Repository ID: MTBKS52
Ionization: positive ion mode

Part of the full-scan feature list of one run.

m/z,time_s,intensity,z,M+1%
123.046,114,6.7e1,-,-
355.072,114,5.9e1,-,-
189.956,114,3.4e1,-,-
221.093,114,2.7e1,-,-
213.122,114,2.1e1,-,-
449.218,115,2.0e1,-,-
279.100,115,1.6e1,-,-
260.160,115,5.7e1,-,-
113.966,115,4.4e1,-,-
188.051,115,1.5e1,-,-
241.155,116,6.8e1,-,-
430.151,116,4.6e1,-,-
170.042,116,4.2e1,-,-
189.124,116,3.3e1,-,-
143.121,116,1.2e1,-,-
158.961,117,4.3e1,-,-
142.048,117,2.1e1,-,-
169.014,117,5.0e1,-,-
274.141,117,1.2e1,-,-
104.109,117,1.1e1,-,-
357.201,118,1.5e1,-,-
260.166,119,5.1e1,-,-
121.064,119,2.2e1,-,-
137.065,119,7.1e1,-,-
158.963,121,5.3e1,-,-
307.082,121,2.1e1,-,-
702.128,121,2.0e1,-,-
130.967,121,2.8e1,-,-
258.147,122,5.3e1,-,-
116.069,122,5.1e1,-,-
133.105,123,6.1e1,-,-
116.072,123,5.4e1,-,-
193.129,123,1.8e1,-,-
137.049,124,3.0e1,-,-
239.104,126,2.1e1,-,-
143.115,126,1.5e1,-,-
261.145,126,5.2e1,-,-
111.020,128,1.5e1,-,-
158.001,130,1.7e1,-,-
113.964,131,4.8e1,-,-
145.049,131,1.2e1,-,-
141.961,132,5.4e1,-,-
568.139,133,4.2e1,-,-
221.082,133,1.5e1,-,-
189.123,133,1.4e1,-,-
269.114,134,4.1e1,-,-
151.096,136,3.4e1,-,-
351.108,136,7.0e1,-,-
160.075,136,5.0e1,-,-
151.100,136,2.8e1,-,-
128.953,138,4.5e1,-,-
109.029,138,1.8e1,-,-
186.954,139,2.7e1,-,-
158.001,139,2.4e1,-,-
130.010,139,1.5e1,-,-
189.123,140,6.0e1,-,-
145.931,142,1.8e1,-,-
102.012,143,1.3e1,-,-
217.151,144,7.0e1,-,-
128.953,144,4.5e1,-,-
141.958,145,4.5e1,-,-
336.051,145,4.5e1,-,-
158.005,148,2.8e1,-,-
215.136,148,2.2e1,-,-
281.105,148,1.8e1,-,-
348.174,149,1.4e1,-,-
115.969,149,1.2e1,-,-
288.199,149,2.7e1,-,-
465.099,151,7.2e1,-,-
116.069,151,2.7e1,-,-
376.167,152,1.3e1,-,-
102.016,152,1.3e1,-,-
131.049,153,6.4e1,-,-
103.055,153,3.2e1,-,-
149.061,154,4.1e1,-,-
389.206,154,2.2e1,-,-
114.972,154,1.5e1,-,-
452.168,154,2.7e1,-,-
379.164,155,4.8e1,-,-
188.036,155,4.4e1,-,-
186.959,155,2.9e1,-,-
111.019,155,2.2e1,-,-
344.085,156,6.5e1,-,-
338.096,156,3.5e1,1,38
112.960,156,1.2e1,-,-
115.964,156,1.2e1,-,-
206.046,157,3.2e1,-,-
155.035,159,3.4e1,-,-
369.998,160,6.6e1,1,37
382.172,160,5.2e1,-,-
137.024,160,2.7e1,-,-
449.213,160,1.3e1,-,-
309.087,163,1.3e1,-,-
186.959,164,2.8e1,-,-
116.071,164,1.2e1,-,-
201.125,164,3.8e1,-,-
173.130,164,3.7e1,-,-
132.104,164,1.6e1,-,-
139.021,164,1.1e1,-,-
158.084,165,2.0e1,-,-
279.135,165,5.0e1,-,-
128.952,166,5.6e1,-,-
171.027,166,2.5e1,-,-
158.006,166,2.5e1,-,-
447.241,167,1.3e1,-,-
248.150,171,6.3e1,-,-
186.955,171,2.4e1,-,-
462.218,171,1.2e1,-,-
401.193,173,1.5e1,-,-
102.012,173,1.2e1,-,-
130.010,173,1.2e1,-,-
189.123,173,3.6e1,-,-
130.967,174,5.3e1,-,-
231.168,174,6.4e1,-,-
229.155,175,3.0e1,-,-
342.211,176,5.3e1,-,-
112.016,176,1.3e1,-,-
332.214,178,3.2e1,-,-
158.002,178,2.5e1,-,-
205.056,179,1.2e1,-,-
368.229,180,1.2e1,-,-
189.062,180,1.7e1,-,-
114.971,180,1.5e1,-,-
145.930,180,1.4e1,-,-
111.018,181,2.3e1,-,-
102.010,181,1.2e1,-,-
111.021,181,2.2e1,-,-
111.983,182,1.3e1,-,-
154.993,182,1.7e1,-,-
113.964,183,6.1e1,-,-
363.143,184,1.5e1,-,-
206.043,185,4.0e1,-,-
102.013,185,1.2e1,-,-
186.952,185,3.2e1,-,-
112.958,185,1.4e1,-,-
253.118,186,6.6e1,-,-
434.172,186,1.8e1,-,-
230.154,186,1.5e1,-,-
295.165,187,2.5e1,-,-
114.970,187,1.2e1,-,-
280.129,188,3.2e1,-,-
516.219,188,1.6e1,-,-
229.157,190,6.8e1,-,-
146.060,193,3.2e1,-,-
192.066,193,2.0e1,-,-
159.094,193,1.4e1,-,-
243.017,193,1.3e1,-,-
260.153,193,1.1e1,-,-
165.054,194,3.9e1,-,-
308.167,194,2.5e1,-,-
484.051,194,2.4e1,-,-
411.089,194,4.2e1,-,-
376.173,194,3.9e1,-,-
442.021,194,2.5e1,-,-
424.198,194,1.5e1,-,-
406.136,195,4.8e1,-,-
743.184,195,2.6e1,1,49
302.124,195,4.2e1,-,-
743.196,195,2.8e1,1,47
111.985,195,1.9e1,-,-
177.049,195,1.2e1,-,-
167.072,196,1.1e1,-,-
727.202,197,4.9e1,-,-
130.968,197,4.5e1,-,-
342.206,197,3.1e1,-,-
627.154,197,4.2e1,-,-
380.188,198,1.1e1,-,-
339.096,198,2.2e1,-,-
175.107,198,1.3e1,-,-
375.219,199,1.8e1,-,-
115.965,199,1.5e1,-,-
383.073,199,2.1e1,-,-
277.120,200,5.9e1,-,-
130.965,200,4.3e1,-,-
111.020,200,3.1e1,-,-
169.054,200,1.9e1,-,-
513.041,200,2.0e1,-,-
209.151,201,4.0e1,-,-
757.210,202,3.4e1,-,-
127.041,203,1.2e1,-,-
526.206,203,1.9e1,-,-
114.966,203,1.3e1,-,-
186.956,204,2.9e1,-,-
145.931,205,1.9e1,-,-
111.986,207,1.8e1,-,-
113.964,207,5.7e1,-,-
147.045,207,3.4e1,-,-
110.017,207,1.2e1,-,-
130.968,208,4.8e1,-,-
197.083,209,1.8e1,-,-
727.212,209,2.5e1,-,-
102.012,209,1.2e1,-,-
374.225,211,3.8e1,-,-
186.955,211,2.5e1,-,-
116.070,211,1.1e1,-,-
130.964,211,5.0e1,-,-
305.068,211,3.0e1,-,-
433.221,211,2.4e1,-,-
158.003,212,3.1e1,-,-
111.020,212,3.2e1,-,-
304.136,212,2.4e1,-,-
457.100,213,2.5e1,-,-
334.034,214,6.7e1,-,-
127.075,214,5.4e1,-,-
117.090,214,5.0e1,-,-
743.199,214,3.9e1,-,-
112.016,215,1.4e1,-,-
804.228,215,1.4e1,-,-
680.059,217,4.6e1,-,-
635.058,217,3.9e1,-,-
695.084,217,1.3e1,-,-
597.135,217,4.5e1,-,-
693.083,217,4.3e1,-,-
564.141,217,4.2e1,-,-
461.113,217,1.2e1,-,-
130.160,218,2.6e1,-,-
406.172,218,1.7e1,-,-
115.963,219,1.3e1,-,-
790.125,220,1.2e1,-,-
295.169,220,6.4e1,-,-
391.082,220,1.7e1,-,-
565.156,221,2.1e1,-,-
846.194,221,1.5e1,-,-
728.192,221,1.7e1,-,-
359.217,222,1.5e1,-,-
147.043,223,4.2e1,-,-
743.198,223,6.2e1,-,-
111.016,224,2.8e1,-,-
437.192,224,4.9e1,-,-
154.996,225,1.3e1,-,-
186.958,225,2.5e1,-,-
245.184,226,5.4e1,-,-
667.841,226,2.1e1,-,-
130.967,227,5.0e1,-,-
141.959,227,3.6e1,-,-
102.010,227,1.4e1,-,-
1246.197,228,1.3e1,-,-
680.057,228,6.2e1,-,-
608.601,228,5.2e1,2,88
1794.337,228,4.4e1,1,119
610.098,228,1.9e1,-,-
345.217,228,1.7e1,-,-
1159.283,228,1.5e1,-,-
1773.401,229,3.3e1,-,-
1185.253,229,3.0e1,-,-
461.102,229,2.5e1,-,-
604.120,229,2.1e1,-,-
924.125,229,1.9e1,-,-
607.096,229,1.9e1,-,-
620.100,229,1.4e1,-,-
581.377,230,2.4e1,-,-
681.066,230,5.9e1,-,-
407.161,230,3.4e1,-,-
111.020,230,2.4e1,-,-
629.126,230,2.2e1,-,-
925.633,230,1.2e1,-,-
603.126,231,6.0e1,-,-
128.952,231,3.1e1,-,-
609.607,231,2.2e1,-,-
729.215,231,1.4e1,-,-
158.006,231,2.4e1,-,-
704.252,231,1.9e1,-,-
986.296,231,1.9e1,-,-
1184.238,231,1.4e1,-,-
676.073,231,1.3e1,-,-
409.186,232,2.5e1,-,-
634.553,232,2.2e1,-,-
635.066,232,6.6e1,-,-
338.549,232,3.5e1,-,-
588.134,233,1.7e1,-,-
636.060,233,1.6e1,-,-
1725.419,233,5.4e1,-,-
600.099,233,5.2e1,-,-
1199.216,233,4.9e1,1,63
599.599,233,3.1e1,-,-
1130.294,234,5.7e1,-,-
1183.211,234,4.4e1,-,-
1765.349,234,1.3e1,-,-
620.082,234,1.3e1,-,-
328.214,234,1.3e1,-,-
385.122,236,2.1e1,-,-
633.130,236,4.4e1,-,-
612.723,236,3.6e1,-,-
1222.280,236,3.4e1,-,-
627.168,236,2.9e1,-,-
263.138,236,1.4e1,-,-
401.159,237,1.4e1,-,-
115.965,237,1.2e1,-,-
111.019,237,2.9e1,-,-
349.139,238,3.6e1,-,-
787.205,238,3.1e1,-,-
640.260,239,3.5e1,-,-
557.250,239,2.7e1,-,-
158.004,239,2.6e1,-,-
728.210,239,7.1e1,-,-
291.179,239,5.3e1,-,-
112.014,240,1.5e1,-,-
378.166,241,1.4e1,-,-
128.951,241,4.1e1,-,-
360.209,241,1.7e1,-,-
272.113,243,3.0e1,-,-
417.237,243,1.3e1,-,-
437.211,243,1.9e1,-,-
432.269,243,1.4e1,-,-
587.130,244,6.3e1,-,-
416.227,244,1.9e1,-,-
604.088,244,1.5e1,-,-
452.231,244,7.2e1,-,-
664.073,244,5.7e1,-,-
1748.355,244,5.4e1,1,55
619.072,244,4.5e1,-,-
592.610,244,3.6e1,-,-
667.079,244,2.4e1,-,-
584.112,244,2.0e1,-,-
1746.350,245,6.8e1,-,-
445.108,245,3.5e1,-,-
927.185,245,2.2e1,-,-
588.125,245,2.0e1,-,-
478.553,246,3.5e1,-,-
959.125,246,3.5e1,-,-
565.387,246,3.1e1,-,-
436.007,246,3.0e1,-,-
322.168,248,4.5e1,-,-
612.174,248,4.2e1,-,-
151.038,249,5.2e1,-,-
141.961,249,3.0e1,-,-
415.116,249,1.8e1,-,-
461.253,249,2.0e1,-,-
610.260,250,3.7e1,-,-
186.956,250,2.5e1,-,-
619.064,250,5.8e1,-,-
591.595,250,3.9e1,-,-
326.216,250,1.5e1,-,-
592.110,251,7.2e1,-,-
568.307,251,3.3e1,-,-
1747.345,251,3.2e1,-,-
603.099,251,3.2e1,-,-
659.097,251,2.0e1,-,-
901.131,251,1.8e1,-,-
594.120,251,1.5e1,-,-
112.012,251,1.2e1,-,-
564.178,251,2.3e1,-,-
659.081,251,2.1e1,-,-
551.142,252,5.2e1,-,-
141.958,252,3.4e1,-,-
181.049,253,7.2e1,-,-
577.147,253,3.9e1,-,-
617.134,253,2.6e1,-,-
130.965,254,4.3e1,-,-
607.112,254,2.3e1,-,-
757.211,254,6.9e1,-,-
177.057,254,4.7e1,-,-
130.006,254,1.4e1,-,-
237.191,256,7.0e1,-,-
235.551,256,5.5e1,-,-
610.248,256,2.5e1,-,-
945.646,257,2.0e1,-,-
1240.208,257,1.9e1,-,-
599.160,258,5.8e1,-,-
651.087,258,4.5e1,-,-
552.311,258,3.9e1,-,-
1838.381,258,3.0e1,1,72
618.144,258,2.8e1,-,-
738.069,258,2.4e1,-,-
450.218,258,2.1e1,-,-
633.117,258,5.4e1,-,-
1836.388,258,4.1e1,-,-
1213.250,258,3.7e1,-,-
946.656,258,2.0e1,-,-
529.032,259,3.2e1,-,-
325.046,259,2.0e1,-,-
666.189,259,3.1e1,-,-
577.148,260,5.0e1,-,-
145.927,260,1.4e1,-,-
110.017,260,1.3e1,-,-
279.169,260,4.2e1,-,-
815.211,261,7.1e1,-,-
158.000,261,2.1e1,-,-
112.956,261,1.2e1,-,-
535.141,261,4.8e1,-,-
593.145,261,3.2e1,-,-
158.004,261,2.9e1,-,-
608.947,262,1.2e1,-,-
102.012,262,1.4e1,-,-
113.965,263,5.6e1,-,-
186.957,263,2.6e1,-,-
536.221,263,5.7e1,-,-
111.019,263,3.2e1,-,-
355.104,264,3.9e1,-,-
427.027,264,3.0e1,-,-
771.201,264,4.6e1,-,-
772.185,264,2.5e1,-,-
840.115,265,1.6e1,-,-
1412.385,265,7.0e1,-,-
647.157,265,6.3e1,-,-
680.093,265,5.4e1,-,-
1271.321,265,3.1e1,-,-
1464.293,265,2.4e1,-,-
819.195,266,4.1e1,1,53
652.109,266,1.8e1,-,-
